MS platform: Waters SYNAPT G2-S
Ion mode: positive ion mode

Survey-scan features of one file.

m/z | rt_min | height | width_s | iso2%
310.937 | 0.24 | 4.5e2 | 28 | -
169.933 | 0.37 | 4.1e2 | 16 | -
144.992 | 0.56 | 2.5e3 | 17 | -
144.983 | 0.56 | 6.3e2 | 25 | -
218.987 | 0.71 | 9.5e2 | 32 | -
274.954 | 0.77 | 2.6e3 | 20 | -
187.058 | 0.77 | 2.0e3 | 20 | -
152.071 | 0.77 | 1.6e3 | 32 | -
278.862 | 0.77 | 1.5e3 | 24 | -
219.048 | 0.77 | 1.4e3 | 24 | -
114.092 | 0.77 | 1.3e3 | 24 | -
205.068 | 0.77 | 1.3e3 | 17 | -
129.066 | 0.77 | 1.1e3 | 17 | -
123.056 | 0.77 | 9.9e2 | 32 | -
157.061 | 0.77 | 9.7e2 | 20 | -
129.103 | 0.77 | 9.0e2 | 28 | -
330.059 | 0.77 | 8.2e2 | 24 | -
142.939 | 0.85 | 2.4e3 | 13 | -
356.948 | 0.85 | 2.3e3 | 17 | -
357.050 | 0.85 | 2.0e3 | 13 | -
255.095 | 0.85 | 1.7e3 | 17 | -
169.060 | 0.85 | 1.1e3 | 37 | -
364.064 | 0.85 | 9.3e2 | 20 | -
302.086 | 0.90 | 1.5e3 | 17 | -
112.040 | 0.90 | 1.4e3 | 15 | -
173.961 | 0.90 | 1.1e3 | 43 | -
261.988 | 0.90 | 9.4e2 | 25 | -
580.219 | 0.90 | 8.0e2 | 15 | -
286.072 | 0.90 | 7.7e2 | 15 | -
184.075 | 0.90 | 5.8e2 | 17 | -
238.071 | 0.90 | 4.3e2 | 17 | -
284.074 | 0.98 | 2.7e3 | 15 | -
313.064 | 0.98 | 2.2e3 | 15 | -
124.051 | 0.98 | 2.2e3 | 20 | -
230.114 | 0.98 | 1.2e3 | 25 | -
299.934 | 0.98 | 9.3e2 | 28 | -
253.079 | 0.98 | 7.5e2 | 36 | -
145.967 | 0.98 | 6.6e2 | 25 | -
172.041 | 0.98 | 6.5e2 | 28 | -
159.077 | 0.98 | 6.1e2 | 25 | -
101.976 | 0.98 | 4.7e2 | 28 | -
212.054 | 1.04 | 2.6e3 | 20 | -
224.054 | 1.04 | 2.5e3 | 17 | -
110.035 | 1.04 | 2.5e3 | 23 | -
314.085 | 1.04 | 2.1e3 | 28 | -
311.074 | 1.04 | 2.0e3 | 12 | -
229.032 | 1.04 | 1.8e3 | 28 | -
197.006 | 1.04 | 1.7e3 | 17 | -
354.130 | 1.04 | 1.7e3 | 17 | -
190.018 | 1.04 | 1.6e3 | 28 | -
227.140 | 1.04 | 1.5e3 | 15 | -
154.062 | 1.04 | 1.5e3 | 37 | -
366.041 | 1.04 | 1.5e3 | 23 | -
288.144 | 1.04 | 1.3e3 | 28 | -
124.991 | 1.04 | 1.2e3 | 17 | -
188.128 | 1.04 | 8.7e2 | 17 | -
250.074 | 1.04 | 5.6e2 | 23 | -
222.074 | 1.10 | 2.5e3 | 15 | -
194.081 | 1.10 | 2.5e3 | 15 | -
194.043 | 1.10 | 2.5e3 | 15 | -
218.049 | 1.10 | 2.3e3 | 15 | -
240.085 | 1.10 | 2.3e3 | 15 | -
112.076 | 1.10 | 1.8e3 | 20 | -
213.123 | 1.10 | 1.6e3 | 33 | -
313.081 | 1.10 | 1.5e3 | 23 | -
172.097 | 1.10 | 1.5e3 | 28 | -
321.977 | 1.10 | 1.4e3 | 28 | -
203.050 | 1.10 | 1.3e3 | 52 | -
276.180 | 1.10 | 1.3e3 | 23 | -
200.129 | 1.10 | 9.0e2 | 37 | -
269.161 | 1.10 | 7.8e2 | 20 | -
175.108 | 1.10 | 7.4e2 | 25 | -
156.103 | 1.10 | 6.6e2 | 45 | -
436.185 | 1.10 | 6.6e2 | 15 | -
242.102 | 1.10 | 6.1e2 | 28 | -
156.987 | 1.10 | 5.6e2 | 45 | -
397.110 | 1.10 | 4.5e2 | 28 | -
384.188 | 1.18 | 2.7e3 | 28 | -
198.075 | 1.18 | 2.5e3 | 16 | -
224.067 | 1.18 | 1.9e3 | 20 | -
281.075 | 1.18 | 1.4e3 | 20 | -
308.085 | 1.18 | 1.4e3 | 23 | -
152.057 | 1.18 | 1.3e3 | 33 | -
182.997 | 1.18 | 8.8e2 | 33 | -
309.083 | 1.18 | 5.0e2 | 32 | -
170.118 | 1.18 | 4.3e2 | 28 | -
164.107 | 1.24 | 2.5e3 | 13 | -
169.048 | 1.24 | 1.8e3 | 20 | -
274.165 | 1.24 | 1.7e3 | 16 | -
163.087 | 1.24 | 1.6e3 | 21 | -
263.075 | 1.24 | 1.5e3 | 16 | -
379.085 | 1.24 | 1.2e3 | 28 | -
311.125 | 1.24 | 1.0e3 | 21 | -
324.060 | 1.24 | 7.6e2 | 23 | -
193.930 | 1.24 | 5.3e2 | 40 | -
267.078 | 1.32 | 2.2e3 | 20 | -
185.092 | 1.32 | 1.7e3 | 16 | -
143.035 | 1.32 | 1.4e3 | 20 | -
357.105 | 1.32 | 8.6e2 | 21 | -
363.029 | 1.32 | 8.1e2 | 36 | -
164.930 | 1.32 | 6.5e2 | 25 | -
215.103 | 1.32 | 5.6e2 | 23 | -
167.032 | 1.37 | 2.2e3 | 25 | -
140.082 | 1.37 | 2.0e3 | 20 | -
185.043 | 1.37 | 1.8e3 | 16 | -
359.038 | 1.37 | 1.1e3 | 13 | -
301.053 | 1.37 | 7.6e2 | 21 | -
301.077 | 1.37 | 7.5e2 | 12 | -
115.966 | 1.37 | 4.7e2 | 33 | -
153.912 | 1.37 | 3.6e2 | 20 | -
199.059 | 1.45 | 1.4e3 | 33 | -
218.929 | 1.45 | 3.8e2 | 23 | -
244.062 | 1.51 | 2.3e3 | 32 | -
121.065 | 1.51 | 2.2e3 | 16 | -
201.074 | 1.51 | 2.0e3 | 32 | -
322.038 | 1.51 | 1.9e3 | 25 | -
137.987 | 1.51 | 1.4e3 | 45 | -
195.913 | 1.51 | 1.4e3 | 25 | -
190.934 | 1.51 | 1.3e3 | 25 | -
126.972 | 1.51 | 6.7e2 | 28 | -
268.911 | 1.51 | 6.5e2 | 23 | -
151.922 | 1.51 | 5.9e2 | 25 | -
279.095 | 1.57 | 2.7e3 | 20 | -
209.043 | 1.57 | 2.0e3 | 29 | -
254.046 | 1.57 | 1.8e3 | 12 | -
227.055 | 1.57 | 1.5e3 | 12 | -
413.266 | 1.57 | 9.8e2 | 32 | -
191.941 | 1.57 | 7.7e2 | 25 | -
130.967 | 1.57 | 5.6e2 | 20 | -
229.069 | 1.65 | 2.6e3 | 29 | -
113.964 | 1.65 | 2.0e3 | 41 | -
259.078 | 1.71 | 1.0e3 | 41 | -
226.070 | 1.79 | 2.2e3 | 22 | -
213.088 | 1.79 | 1.9e3 | 40 | -
137.071 | 1.79 | 1.8e3 | 24 | -
303.071 | 1.79 | 1.8e3 | 17 | -
234.076 | 1.85 | 2.6e3 | 38 | -
122.026 | 1.85 | 2.5e3 | 41 | -
159.030 | 1.85 | 2.5e3 | 29 | -
178.087 | 1.85 | 2.3e3 | 38 | -
402.143 | 1.85 | 2.0e3 | 41 | -
222.113 | 1.93 | 2.6e3 | 29 | -
225.124 | 1.93 | 2.5e3 | 41 | -
204.102 | 1.93 | 2.3e3 | 38 | -
169.050 | 1.93 | 2.2e3 | 24 | -
215.140 | 1.93 | 2.1e3 | 29 | -
239.139 | 1.93 | 2.0e3 | 34 | -
183.065 | 1.93 | 1.8e3 | 46 | -
163.039 | 1.99 | 2.7e3 | 21 | -
223.059 | 1.99 | 2.6e3 | 46 | -
274.092 | 1.99 | 2.5e3 | 29 | -
366.119 | 1.99 | 2.5e3 | 33 | -
145.065 | 1.99 | 2.5e3 | 34 | -
289.125 | 1.99 | 2.4e3 | 24 | -
218.082 | 1.99 | 2.4e3 | 29 | -
236.129 | 1.99 | 2.3e3 | 38 | -
413.104 | 1.99 | 2.2e3 | 29 | -
273.060 | 1.99 | 2.0e3 | 41 | -
453.099 | 1.99 | 2.0e3 | 24 | -
234.113 | 1.99 | 2.0e3 | 21 | -
286.072 | 1.99 | 1.6e3 | 42 | -
141.055 | 1.99 | 1.6e3 | 37 | -
187.110 | 1.99 | 1.6e3 | 33 | -
295.078 | 1.99 | 1.5e3 | 26 | -
383.095 | 2.05 | 2.6e3 | 34 | -
133.065 | 2.05 | 2.5e3 | 24 | -
437.105 | 2.05 | 2.4e3 | 21 | -
122.060 | 2.05 | 2.3e3 | 34 | -
251.090 | 2.05 | 2.3e3 | 54 | -
161.060 | 2.05 | 2.0e3 | 41 | -
252.124 | 2.05 | 2.0e3 | 33 | -
417.136 | 2.05 | 2.0e3 | 26 | -
278.102 | 2.05 | 1.8e3 | 33 | -
301.119 | 2.05 | 1.7e3 | 34 | -
246.113 | 2.05 | 1.7e3 | 21 | -
369.117 | 2.05 | 1.4e3 | 50 | -
264.124 | 2.05 | 1.4e3 | 26 | -
167.107 | 2.13 | 2.6e3 | 42 | -
105.070 | 2.13 | 2.4e3 | 21 | -
451.121 | 2.13 | 2.4e3 | 29 | -
135.081 | 2.13 | 2.4e3 | 17 | -
183.101 | 2.13 | 2.0e3 | 75 | -
117.070 | 2.13 | 1.8e3 | 54 | -
210.077 | 2.13 | 1.8e3 | 41 | -
235.058 | 2.13 | 1.7e3 | 29 | -
121.102 | 2.19 | 2.5e3 | 51 | -
189.091 | 2.19 | 2.2e3 | 61 | -
175.112 | 2.19 | 1.6e3 | 46 | -
306.135 | 2.42 | 2.7e3 | 38 | -
179.107 | 2.42 | 2.3e3 | 21 | -
173.132 | 2.42 | 2.0e3 | 37 | -
219.100 | 2.42 | 2.0e3 | 29 | -
268.119 | 2.42 | 1.9e3 | 54 | -
237.111 | 2.42 | 9.8e2 | 58 | -
249.146 | 2.42 | 9.2e2 | 29 | -
293.137 | 2.47 | 2.5e3 | 86 | -
479.149 | 2.47 | 2.4e3 | 12 | -
280.118 | 2.47 | 2.3e3 | 58 | -
245.079 | 2.47 | 2.3e3 | 24 | -
253.105 | 2.47 | 2.2e3 | 32 | -
